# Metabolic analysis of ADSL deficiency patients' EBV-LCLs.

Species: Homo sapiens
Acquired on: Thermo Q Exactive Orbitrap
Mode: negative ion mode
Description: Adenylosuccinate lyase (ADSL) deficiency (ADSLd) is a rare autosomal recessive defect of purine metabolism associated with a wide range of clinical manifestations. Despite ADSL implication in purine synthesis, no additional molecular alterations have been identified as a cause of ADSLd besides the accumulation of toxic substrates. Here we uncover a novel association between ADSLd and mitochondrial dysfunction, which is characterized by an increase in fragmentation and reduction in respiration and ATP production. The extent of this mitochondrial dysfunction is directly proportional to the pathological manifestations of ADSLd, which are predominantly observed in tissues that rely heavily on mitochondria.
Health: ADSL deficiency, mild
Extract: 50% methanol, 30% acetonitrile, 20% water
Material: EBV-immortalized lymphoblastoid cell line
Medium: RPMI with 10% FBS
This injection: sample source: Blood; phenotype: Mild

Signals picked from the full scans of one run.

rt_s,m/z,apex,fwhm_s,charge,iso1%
10,138.020,9.0e5,10,-,-
11,121.030,8.1e5,5,-,-
19,138.020,9.7e5,18,-,-
22,94.981,5.4e6,10,-,-
22,84.009,8.1e5,9,-,-
34,84.009,7.7e5,15,-,-
38,121.030,8.3e5,29,-,-
43,94.981,5.6e6,19,-,-
44,166.054,2.4e6,9,-,-
44,84.009,7.5e5,5,-,-
47,138.020,9.1e5,13,-,-
48,94.981,5.6e6,14,-,-
48,84.009,7.9e5,11,-,-
52,121.030,8.3e5,19,-,-
74,885.552,4.0e6,10,1,51
74,788.548,2.6e6,9,1,45
74,836.546,1.9e6,9,1,50
74,834.531,1.9e6,9,1,58
74,883.536,9.2e5,10,1,53
74,812.547,9.2e5,9,1,53
77,293.180,1.0e7,10,1,14
77,339.200,2.7e6,9,1,24
77,747.519,1.6e6,13,-,-
77,337.206,1.1e6,9,1,16
77,381.232,7.7e5,11,1,23
78,265.148,4.3e7,9,1,12
78,311.169,3.9e6,9,1,20
78,325.185,3.8e6,10,1,21
78,655.423,2.4e6,11,1,40
78,309.175,1.6e6,10,1,18
78,748.528,1.4e6,16,1,42
78,766.537,1.3e6,16,1,54
78,790.542,1.1e6,15,1,47
78,746.515,1.0e6,18,-,-
78,353.201,1.0e6,10,1,17
78,764.524,7.6e5,15,1,53
78,742.541,7.6e5,23,1,53
79,283.264,4.7e6,11,1,18
79,281.249,1.4e6,32,1,21
79,297.153,1.1e6,10,1,20
79,536.505,1.0e6,13,1,39
79,722.515,8.4e5,18,1,47
79,844.572,6.9e5,19,-,-
81,255.233,6.4e6,11,1,17
81,277.145,2.6e6,9,1,17
82,303.145,2.5e6,9,1,18
82,846.589,2.1e6,21,1,51
82,794.556,1.2e6,21,1,41
82,818.557,1.2e6,19,1,55
82,227.202,1.2e6,9,1,16
83,820.573,5.1e6,21,1,48
83,792.541,2.3e6,21,1,51
83,199.170,1.7e6,9,1,12
84,374.245,1.2e7,11,1,21
84,763.563,1.7e6,16,1,40
84,436.246,1.1e6,13,1,20
86,395.244,1.8e7,11,1,23
89,333.092,1.5e7,8,1,16
89,192.049,7.1e6,8,1,11
89,289.102,1.4e6,8,1,15
92,242.176,1.5e6,6,1,15
92,165.041,1.1e6,19,-,-
96,171.103,9.1e5,9,1,10
97,237.125,7.6e6,11,1,13
98,202.109,1.7e6,4,-,-
98,135.045,1.1e6,8,-,-
98,192.067,1.0e6,5,-,-
98,215.093,6.7e5,8,-,-
100,190.054,7.8e6,5,1,7
101,84.009,1.1e6,32,-,-
102,166.054,3.9e6,136,-,-
102,169.098,2.7e6,22,1,9
102,116.929,2.3e6,5,-,-
102,248.973,1.3e6,130,-,-
102,144.975,9.5e5,24,-,-
102,90.971,7.9e5,22,-,-
102,143.916,7.8e5,16,-,-
102,184.968,7.3e5,5,-,-
102,165.019,7.2e5,47,1,8
102,86.000,7.0e5,5,-,-
103,121.030,1.0e6,64,-,-
105,218.103,5.2e6,10,1,10
112,75.009,2.8e6,5,-,-
114,91.022,2.2e6,40,-,-
115,87.045,1.4e6,47,-,-
116,76.012,7.8e5,5,-,-
119,138.020,9.0e5,68,-,-
120,75.009,6.8e7,6,-,-
124,75.009,8.2e7,6,-,-
125,84.009,8.5e5,19,-,-
126,100.986,1.8e6,10,-,-
126,87.045,1.4e6,6,-,-
126,103.999,7.2e5,43,-,-
127,77.013,7.2e5,13,-,-
131,77.013,7.6e5,4,-,-
134,89.024,7.0e5,33,-,-
135,91.022,2.4e6,19,1,4
136,138.020,1.0e6,21,-,-
137,190.054,1.8e6,9,1,7
137,87.045,1.5e6,11,-,-
137,84.009,8.7e5,24,1,4
139,100.986,1.8e6,10,-,-
139,121.030,1.2e6,24,-,-
140,75.009,9.9e7,5,1,3
140,172.958,1.5e6,40,-,-
142,75.009,9.3e7,16,1,3
142,87.045,1.4e6,6,-,-
142,108.996,6.7e5,34,-,-
145,115.077,2.2e6,8,-,-
147,138.020,1.1e6,49,-,-
150,239.140,1.5e6,55,1,12
151,94.981,7.0e6,96,-,-
151,93.035,4.5e6,129,-,-
151,91.022,2.4e6,39,-,-
151,143.108,1.6e6,530,-,-
152,115.077,2.6e6,99,-,-
152,130.931,9.1e5,10,-,-
152,114.936,9.0e5,9,-,-
152,154.087,8.4e5,9,1,11
154,237.125,1.7e7,6,1,13
154,135.045,4.9e6,4,1,9
155,190.054,8.7e6,5,1,8
155,121.030,8.5e6,5,1,7
155,121.041,4.6e6,6,1,6
155,176.039,3.3e6,5,1,7
155,87.045,2.3e6,33,-,-
155,353.049,2.1e6,5,1,22
155,178.051,1.9e6,6,1,8
155,192.067,1.7e6,4,-,-
155,85.030,1.4e6,5,-,-
155,173.045,1.3e6,6,-,-
155,129.056,1.2e6,6,1,6
155,186.114,1.0e6,4,-,-
155,123.902,8.9e5,53,-,-
155,159.056,8.2e5,4,-,-
156,137.036,3.9e6,5,-,-
156,191.083,1.0e6,5,1,10
156,482.255,9.8e5,8,2,52
160,84.009,7.1e5,18,-,-
162,168.067,1.0e6,8,1,9
164,170.997,6.6e5,56,-,-
165,87.009,9.5e5,8,-,-
165,116.929,7.8e5,54,-,-
166,194.906,7.6e5,56,-,-
167,130.051,7.2e5,9,-,-
170,218.103,6.7e6,23,1,10
171,178.051,7.1e5,23,-,-
173,89.024,2.5e6,11,-,-
175,130.051,1.4e6,14,-,-
180,84.009,7.7e5,6,-,-
181,128.035,2.2e6,15,-,-
183,100.986,1.9e6,57,-,-
185,130.051,1.2e6,11,1,6
185,166.018,8.5e5,15,-,-
186,89.024,9.1e6,10,-,-
186,87.045,1.4e6,14,-,-
190,134.047,2.7e6,13,1,5
191,160.061,2.0e6,24,-,-
193,89.024,3.3e7,6,1,4
194,181.051,1.9e6,23,1,10
194,166.018,7.6e5,8,1,7
195,94.981,7.3e6,73,-,-
195,172.958,2.2e6,54,-,-
195,87.045,1.4e6,5,-,-
195,84.009,7.9e5,27,-,-
199,90.028,1.9e6,21,-,-
199,187.042,1.1e6,21,1,11
200,100.986,1.9e6,14,-,-
202,121.030,9.7e5,42,-,-
203,89.024,5.6e7,11,-,-
205,89.024,4.8e7,6,-,-
208,91.022,2.0e6,48,-,-
209,138.020,9.9e5,49,-,-
209,221.012,7.9e5,8,-,-
210,146.966,8.1e5,5,-,-
215,89.024,4.0e7,6,-,-
217,146.966,2.0e6,20,-,-
222,164.072,3.7e6,16,1,10
223,306.058,8.2e5,11,1,10
226,87.045,1.4e6,35,-,-
231,100.986,1.7e6,9,-,-
232,213.013,1.1e6,15,1,7
233,150.017,1.4e6,33,1,6
237,93.035,4.0e6,96,-,-
237,217.083,1.5e6,29,-,-
238,129.039,5.0e6,30,1,11
238,121.030,1.0e6,8,-,-
240,128.035,9.0e7,30,1,0
240,91.022,2.0e6,32,-,-
240,279.060,1.0e6,25,1,13
241,84.009,7.7e5,33,-,-
241,190.010,6.5e5,33,1,8
245,302.001,1.8e6,28,-,-
246,128.040,7.4e5,29,-,-
255,116.035,8.4e5,10,-,-
257,87.045,1.5e6,137,-,-
258,131.091,8.5e5,18,-,-
260,146.046,1.8e7,32,1,6
260,116.035,9.7e5,14,-,-
263,129.039,7.6e5,6,-,-
